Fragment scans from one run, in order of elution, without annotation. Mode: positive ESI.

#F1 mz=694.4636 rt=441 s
strong (>30%): 89.057 133.084 177.112 221.137 691.498 691.972 692.475
medium (5-30%): 265.164 683.458 683.967

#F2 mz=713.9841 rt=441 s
strong (>30%): 713.984
medium (5-30%): 89.058 133.085 177.113 705.469 705.978 706.477 711.503 712.011
weak (<5%): 166.089

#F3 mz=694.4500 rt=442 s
strong (>30%): 694.448
medium (5-30%): 691.971 692.473
weak (<5%): 89.058 133.084 177.112 221.140 683.456 683.961 691.495

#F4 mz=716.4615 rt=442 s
strong (>30%): 716.462
medium (5-30%): 713.983 714.484
weak (<5%): 89.057 133.084 177.111 377.211 683.957 705.475 705.971

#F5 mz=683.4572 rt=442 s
strong (>30%): 89.057 133.084 177.111 210.116 254.141 679.927 680.427 680.933 683.456
medium (5-30%): 166.090

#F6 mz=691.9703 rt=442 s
strong (>30%): 691.969
medium (5-30%): 89.058 133.084 144.077 177.111 221.139 683.456 683.959 689.493 689.991

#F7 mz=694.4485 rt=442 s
strong (>30%): 694.449
medium (5-30%): 691.970 692.472
weak (<5%): 89.058 133.084 177.112 683.454 683.954 691.438 691.493

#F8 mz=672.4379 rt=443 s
strong (>30%): 672.435
medium (5-30%): 669.957 670.458
weak (<5%): 89.058 117.090 133.085 177.112 221.137 661.443 661.951

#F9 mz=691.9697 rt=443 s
strong (>30%): 691.969
medium (5-30%): 89.057 117.089 133.085 144.076 221.135 661.444 683.460 683.954 689.492

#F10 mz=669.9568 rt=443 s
strong (>30%): 669.956
medium (5-30%): 89.058 133.085 177.111 184.073 221.138 243.149 661.442 661.949 667.478

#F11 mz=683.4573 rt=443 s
strong (>30%): 89.059 679.930 680.426 680.927
medium (5-30%): 133.084 177.112 232.128 254.144 681.426 683.461

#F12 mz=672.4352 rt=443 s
strong (>30%): 672.435
medium (5-30%): 669.956 670.459
weak (<5%): 89.057 133.085 177.112 199.125 221.138 661.445 661.943

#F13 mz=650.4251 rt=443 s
strong (>30%): 650.422
medium (5-30%): 647.943 648.445
weak (<5%): 89.058 133.084 177.111 221.139 639.432 639.934 647.470

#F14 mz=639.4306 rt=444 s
strong (>30%): 89.057 117.089 133.084 177.112 188.102 210.116 232.129 635.901 636.399 639.428

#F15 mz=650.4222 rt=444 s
strong (>30%): 650.422
medium (5-30%): 647.944 648.445
weak (<5%): 89.057 133.085 177.111 221.138 232.129 639.430 639.932

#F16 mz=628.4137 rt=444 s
strong (>30%): 628.408
medium (5-30%): 133.085 177.111 625.930 626.433
weak (<5%): 89.057 199.123 221.137 243.150 617.418

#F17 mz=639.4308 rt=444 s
strong (>30%): 89.057 117.088 133.084 177.111 210.114 635.899 636.399 636.903
medium (5-30%): 188.103 233.175

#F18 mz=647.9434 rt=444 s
strong (>30%): 647.942
medium (5-30%): 89.058 133.085 177.111 184.074 221.139 276.156 639.428 639.933 645.470

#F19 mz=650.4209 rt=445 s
strong (>30%): 650.422
medium (5-30%): 647.944 648.444
weak (<5%): 89.058 133.084 177.112 232.127 617.421 639.428 639.933

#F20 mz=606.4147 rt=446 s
strong (>30%): 89.057 133.084 177.111 221.138 595.404 595.905 603.917 604.418
medium (5-30%): 155.099 199.125

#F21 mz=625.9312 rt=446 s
strong (>30%): 622.030 623.032 625.931
medium (5-30%): 89.058 177.111 289.940 540.008 617.416 617.923 624.031

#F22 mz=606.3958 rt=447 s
strong (>30%): 606.395
medium (5-30%): 603.918 604.419
weak (<5%): 89.058 133.085 166.090 177.111 210.117 595.404 595.908

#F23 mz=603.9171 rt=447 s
strong (>30%): 89.058 595.403 603.916
medium (5-30%): 133.084 144.076 177.111 232.128 254.142 573.392 595.904

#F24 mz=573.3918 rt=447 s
strong (>30%): 89.058 133.085 144.075 166.089 177.112 188.103 210.116 254.142 570.364 573.389

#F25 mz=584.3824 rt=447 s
strong (>30%): 584.382
medium (5-30%): 581.903
weak (<5%): 89.058 133.085 177.112 188.101 232.130 573.393 573.893 582.404

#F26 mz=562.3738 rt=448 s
strong (>30%): 562.369
medium (5-30%): 89.057 133.084 177.111
weak (<5%): 155.098 199.125 221.139 551.378 559.892 560.391

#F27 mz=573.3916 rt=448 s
strong (>30%): 89.057 133.084 144.075 177.112 188.103 210.117 254.143 569.861 570.361 570.860

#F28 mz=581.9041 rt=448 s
strong (>30%): 133.085 573.389 581.904
medium (5-30%): 89.057 177.110 210.115 232.128 461.267 573.894 574.398

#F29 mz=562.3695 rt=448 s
strong (>30%): 562.369
weak (<5%): 89.057 133.085 177.111 210.115 439.254 551.377 551.881 559.893 560.393

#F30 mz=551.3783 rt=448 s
strong (>30%): 89.057 133.084 166.089 177.112 188.102 548.350
medium (5-30%): 210.117 232.129 439.250 439.752

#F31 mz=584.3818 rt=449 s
strong (>30%): 584.382
weak (<5%): 89.058 133.081 166.090 177.110 439.255 573.391 573.889 581.907 582.408

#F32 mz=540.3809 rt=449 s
strong (>30%): 89.057 133.084 155.098 177.112
medium (5-30%): 102.065 199.126 221.139 529.364 529.868 538.379

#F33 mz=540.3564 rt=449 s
strong (>30%): 540.356
weak (<5%): 89.057 133.084 177.112 188.102 221.139 529.366 529.867 537.874 538.375

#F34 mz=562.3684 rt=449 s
strong (>30%): 562.369
weak (<5%): 89.058 133.085 166.090 177.112 188.103 551.376 551.882 559.889 560.394

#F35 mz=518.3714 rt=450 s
strong (>30%): 89.057 133.085 155.099 177.112 199.124 221.137
medium (5-30%): 85.100 102.066 124.079 507.349

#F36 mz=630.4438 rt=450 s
strong (>30%): 117.089 157.102 175.132 186.123 215.144 244.166 447.295
medium (5-30%): 99.079 273.184 505.334

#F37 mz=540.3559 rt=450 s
strong (>30%): 540.356
weak (<5%): 89.058 133.085 177.111 188.103 417.239 529.366 529.866 537.872 538.376

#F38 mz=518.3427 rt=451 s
strong (>30%): 518.343
weak (<5%): 89.057 133.085 166.091 177.111 232.129 395.226 507.353 507.853 515.861

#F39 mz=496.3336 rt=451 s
strong (>30%): 496.329
medium (5-30%): 89.057 133.084 177.111
weak (<5%): 155.098 166.089 188.103 199.123 221.137 493.324

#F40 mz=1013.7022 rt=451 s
strong (>30%): 1013.700
weak (<5%): 133.084 1009.746 1010.751

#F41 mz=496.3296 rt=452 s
strong (>30%): 496.329
weak (<5%): 89.058 133.085 155.099 166.089 177.111 188.103 373.213 485.340 485.839

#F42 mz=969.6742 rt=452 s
strong (>30%): 969.674
weak (<5%): 965.720 966.728

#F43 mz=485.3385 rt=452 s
strong (>30%): 89.057 133.083 144.077 166.089 177.112 188.104 210.117 232.131 373.213 483.365

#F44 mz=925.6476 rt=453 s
strong (>30%): 925.648
weak (<5%): 921.695 922.007 922.697

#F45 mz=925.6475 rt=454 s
strong (>30%): 925.648
weak (<5%): 921.696 922.016 922.697

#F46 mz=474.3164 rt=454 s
strong (>30%): 474.316
weak (<5%): 89.058 133.083 166.087 191.178 351.198 427.358 463.322 471.307 472.357

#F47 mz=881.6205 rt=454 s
strong (>30%): 881.621
weak (<5%): 877.669 878.668

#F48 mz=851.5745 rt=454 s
strong (>30%): 851.573
medium (5-30%): 793.564
weak (<5%): 103.037 794.568 795.567 847.536 847.627 848.537 848.630 849.577

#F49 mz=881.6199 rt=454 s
strong (>30%): 881.621
weak (<5%): 877.669 878.669

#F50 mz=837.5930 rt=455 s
strong (>30%): 837.594
weak (<5%): 833.641 834.650 835.579

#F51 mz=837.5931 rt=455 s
strong (>30%): 837.594
weak (<5%): 833.639 834.643

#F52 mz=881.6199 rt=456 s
strong (>30%): 881.619
weak (<5%): 877.671 878.664

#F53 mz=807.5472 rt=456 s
strong (>30%): 807.545
medium (5-30%): 749.539
weak (<5%): 117.089 137.105 184.071 233.176 750.536 751.548 804.494 805.532

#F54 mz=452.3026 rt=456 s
strong (>30%): 452.301
weak (<5%): 119.085 133.082 143.067 161.135 166.088 177.110 188.100 395.325 437.282

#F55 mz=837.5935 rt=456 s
strong (>30%): 837.593
weak (<5%): 833.642 834.645

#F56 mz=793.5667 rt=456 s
strong (>30%): 793.566
weak (<5%): 789.612 790.617

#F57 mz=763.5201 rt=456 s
strong (>30%): 763.519
medium (5-30%): 705.513
weak (<5%): 117.087 291.218 705.431 706.513 759.514 759.577 760.504 760.570

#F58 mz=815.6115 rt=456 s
strong (>30%): 89.057 133.086 815.608
medium (5-30%): 177.109 184.072 221.134 265.164 313.312 357.335 811.541

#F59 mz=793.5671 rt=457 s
strong (>30%): 793.567
weak (<5%): 789.612 790.616

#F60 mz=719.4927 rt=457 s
strong (>30%): 719.492
medium (5-30%): 661.486
weak (<5%): 662.492 663.496 715.458 715.945 716.452 717.495

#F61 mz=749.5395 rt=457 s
strong (>30%): 749.540
weak (<5%): 745.986 746.587 747.504

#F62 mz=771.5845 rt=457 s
strong (>30%): 89.058 133.084 771.587
medium (5-30%): 117.090 177.112 265.165 309.185 313.308 353.215 357.336

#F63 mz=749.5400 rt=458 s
strong (>30%): 749.540
weak (<5%): 746.591

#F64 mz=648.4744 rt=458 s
strong (>30%): 108.084 117.088 137.105 166.126 175.132 204.153 233.174 262.196
medium (5-30%): 87.042 99.078

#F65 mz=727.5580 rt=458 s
strong (>30%): 89.057 133.084 727.558
medium (5-30%): 87.041 117.089 177.111 221.141 313.311 357.337 503.306

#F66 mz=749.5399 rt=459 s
strong (>30%): 749.539

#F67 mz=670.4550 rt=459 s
strong (>30%): 670.456
weak (<5%): 117.088 175.132 215.142 233.172 244.167 273.183 617.459 667.977 668.458

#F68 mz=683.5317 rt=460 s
strong (>30%): 133.085 683.533
medium (5-30%): 89.057 117.089 177.111 221.136 313.312 357.334 679.948 680.443

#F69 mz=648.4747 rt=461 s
strong (>30%): 87.042 108.084 115.072 117.090 137.106 166.126 175.132 204.153 233.174 262.195

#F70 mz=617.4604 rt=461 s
strong (>30%): 617.460
weak (<5%): 245.935 269.936 331.953 393.966 413.982 475.992 477.991 540.006 558.010

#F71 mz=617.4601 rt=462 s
strong (>30%): 617.460
weak (<5%): 540.006

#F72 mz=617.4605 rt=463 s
strong (>30%): 617.460
weak (<5%): 540.005 613.906

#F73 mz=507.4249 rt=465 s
strong (>30%): 89.057 133.085 177.110 283.173 507.427
medium (5-30%): 85.099 99.115 225.259 239.144 313.312

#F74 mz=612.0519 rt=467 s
strong (>30%): 612.050
medium (5-30%): 610.397
weak (<5%): 117.088 133.085 177.112 188.103 221.137 232.130 604.728 605.058

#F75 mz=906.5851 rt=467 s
strong (>30%): 906.583
medium (5-30%): 904.104 904.602
weak (<5%): 89.057 133.083 144.076 413.350 873.575 874.577 903.576

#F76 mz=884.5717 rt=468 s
strong (>30%): 884.570
medium (5-30%): 882.092 882.593
weak (<5%): 89.058 144.075 333.189 377.215 851.565 880.604 881.588

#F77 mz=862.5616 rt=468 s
strong (>30%): 862.557
medium (5-30%): 860.077 860.579
weak (<5%): 89.058 133.085 144.074 177.110 221.141 377.214 859.578

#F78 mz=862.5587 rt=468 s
strong (>30%): 862.557
medium (5-30%): 860.081 860.583
weak (<5%): 89.057 133.083 177.114 385.370 830.048 852.072 859.551

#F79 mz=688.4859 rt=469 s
strong (>30%): 117.090 175.133 186.122 215.145 244.166 273.185 302.208 389.251 447.290 505.334

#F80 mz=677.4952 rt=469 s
strong (>30%): 99.078 108.084 117.089 137.105 166.127 175.132 204.154 233.174 262.195 291.219

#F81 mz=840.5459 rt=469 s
strong (>30%): 840.544
medium (5-30%): 838.066 838.567
weak (<5%): 89.059 133.083 177.114 221.139 830.055 836.588 837.562

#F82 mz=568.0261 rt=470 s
strong (>30%): 568.025
weak (<5%): 89.057 133.083 141.163 166.089 177.112 188.102 232.130 560.698 566.369

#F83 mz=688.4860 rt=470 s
strong (>30%): 117.089 186.124 215.144 244.165 273.187 389.251 447.293 505.331 563.378 621.415

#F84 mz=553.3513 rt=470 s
strong (>30%): 553.350
medium (5-30%): 89.057 133.087 177.113 188.105
weak (<5%): 144.078 166.089 221.139 232.130 551.692

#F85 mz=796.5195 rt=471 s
strong (>30%): 796.517
medium (5-30%): 794.039 794.539
weak (<5%): 89.057 117.089 133.085 177.111 221.138 785.533 792.561

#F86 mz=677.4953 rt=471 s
strong (>30%): 108.084 115.073 117.089 137.105 166.126 175.133 204.154 233.174 262.196
medium (5-30%): 99.078

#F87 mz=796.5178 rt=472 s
strong (>30%): 796.518
medium (5-30%): 794.039 794.540
weak (<5%): 89.057 133.084 177.111 785.527 786.028 792.552 793.537

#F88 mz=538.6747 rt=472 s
strong (>30%): 538.673
weak (<5%): 89.057 133.085 144.075 155.100 177.111 188.105 210.116 254.136 531.341

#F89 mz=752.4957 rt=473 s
strong (>30%): 752.491
medium (5-30%): 750.013 750.514
weak (<5%): 89.058 117.090 133.085 175.132 177.111 221.136 233.174

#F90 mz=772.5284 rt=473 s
strong (>30%): 772.526
medium (5-30%): 89.058 133.085 175.133 177.111 741.499 763.508
weak (<5%): 221.140 764.015 770.050

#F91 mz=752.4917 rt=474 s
strong (>30%): 752.491
medium (5-30%): 750.013 750.514
weak (<5%): 89.058 117.089 133.085 175.131 177.111 233.173 741.497

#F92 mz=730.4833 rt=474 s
strong (>30%): 730.477
medium (5-30%): 727.998 728.499
weak (<5%): 89.057 117.089 133.085 175.133 177.112 221.139 341.342

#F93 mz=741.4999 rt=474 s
strong (>30%): 89.057 133.085 177.112 737.468 737.969 738.470 738.967 741.500
medium (5-30%): 117.090 739.469

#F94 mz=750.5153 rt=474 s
strong (>30%): 750.513
medium (5-30%): 89.057 117.089 133.083 233.174 747.525 748.526
weak (<5%): 175.131 177.111 741.504

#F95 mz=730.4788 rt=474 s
strong (>30%): 730.478
medium (5-30%): 727.999 728.501
weak (<5%): 89.057 117.090 133.085 177.111 221.138 719.488 719.988

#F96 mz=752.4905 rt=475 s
strong (>30%): 750.513 752.490
medium (5-30%): 750.015
weak (<5%): 89.057 117.089 133.085 175.132 204.153 719.485 719.988

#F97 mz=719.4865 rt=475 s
strong (>30%): 89.058 133.084 177.111 188.102 210.117 221.138 715.954 716.453 716.954 719.486

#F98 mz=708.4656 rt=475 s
strong (>30%): 708.464
medium (5-30%): 705.985 706.487
weak (<5%): 89.058 133.085 177.111 221.137 265.165 697.473 697.974

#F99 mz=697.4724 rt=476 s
strong (>30%): 89.057 133.085 177.111 210.115 693.944 694.443 697.473
medium (5-30%): 188.103 232.129 276.154

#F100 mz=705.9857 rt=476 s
strong (>30%): 705.987
medium (5-30%): 89.057 117.089 133.085 177.112 199.124 221.139 697.471 697.975 703.499
